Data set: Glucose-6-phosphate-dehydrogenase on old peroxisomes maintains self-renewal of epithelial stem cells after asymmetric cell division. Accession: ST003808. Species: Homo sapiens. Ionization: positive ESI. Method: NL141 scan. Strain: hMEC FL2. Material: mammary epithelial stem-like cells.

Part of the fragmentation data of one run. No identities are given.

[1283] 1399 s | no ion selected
640.600   55, 692.400   84, 699.700   55, 718.200   93, 729.400   55, 743.800   66, 745.700   66, 746.200   100, 747.200   79, 748.700   84, 752.300   84, 761.400   56, 772.600   76, 818.100   55

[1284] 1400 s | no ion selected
627.000   48, 666.100   49, 680.900   48, 688.200   49, 710.400   48, 711.500   79, 725.200   49, 744.400   57, 745.300   100, 746.500   84, 834.000   48, 858.500   49, 863.700   49, 873.200   48

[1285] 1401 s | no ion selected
632.400   42, 643.000   42, 676.800   42, 706.400   42, 712.000   54, 716.200   53, 718.600   100, 744.700   45, 745.300   64, 745.800   54, 780.400   42, 794.500   45, 795.200   42, 810.000   42

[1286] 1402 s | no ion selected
643.200   36, 644.300   36, 663.100   36, 672.800   36, 683.400   36, 702.400   36, 712.000   85, 718.600   58, 731.900   36, 743.300   64, 746.200   100, 746.800   36, 747.400   73, 865.100   36

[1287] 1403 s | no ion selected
639.000   27, 679.200   27, 699.300   27, 716.200   31, 726.900   34, 742.600   27, 744.500   100, 746.200   72, 747.400   63, 757.400   27, 772.200   27, 787.000   27, 816.500   27, 856.700   27

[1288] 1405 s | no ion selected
649.800   35, 664.600   35, 684.400   35, 711.300   39, 716.200   65, 718.400   50, 718.900   35, 742.200   47, 744.500   70, 746.500   51, 747.400   100, 827.300   35, 858.500   38, 871.700   35

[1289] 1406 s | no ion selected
690.000   87, 699.200   56, 704.900   51, 716.900   77, 718.400   63, 730.300   79, 744.300   81, 746.100   86, 746.600   100, 764.100   52, 789.400   51, 793.700   51, 798.800   51, 808.500   51

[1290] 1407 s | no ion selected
626.800   41, 656.400   40, 685.900   41, 700.900   40, 711.400   54, 715.600   41, 719.300   43, 744.400   100, 746.500   58, 747.300   57, 774.700   41, 819.200   41, 830.000   45, 839.200   41

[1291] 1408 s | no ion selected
637.500   51, 668.400   51, 681.900   51, 696.800   51, 711.700   75, 723.300   51, 726.300   51, 741.100   51, 744.400   100, 745.000   63, 781.100   51, 805.400   51, 864.500   51, 874.200   51

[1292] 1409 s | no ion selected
663.100   34, 677.800   34, 711.400   76, 712.200   52, 713.800   46, 744.400   100, 746.300   44, 747.200   46, 751.800   34, 766.600   35, 781.400   35, 825.800   34, 836.300   34, 855.400   35

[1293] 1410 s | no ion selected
644.100   33, 664.000   33, 711.400   76, 718.500   61, 744.100   100, 745.300   43, 746.700   38, 747.700   33, 762.500   33, 773.000   33, 792.000   33, 846.900   33, 856.400   33, 866.000   33

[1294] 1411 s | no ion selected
654.900   28, 700.400   28, 711.000   40, 714.100   28, 719.100   28, 728.800   29, 739.400   28, 744.500   100, 747.200   35, 763.600   29, 817.600   28, 833.500   28, 847.200   28, 877.900   28
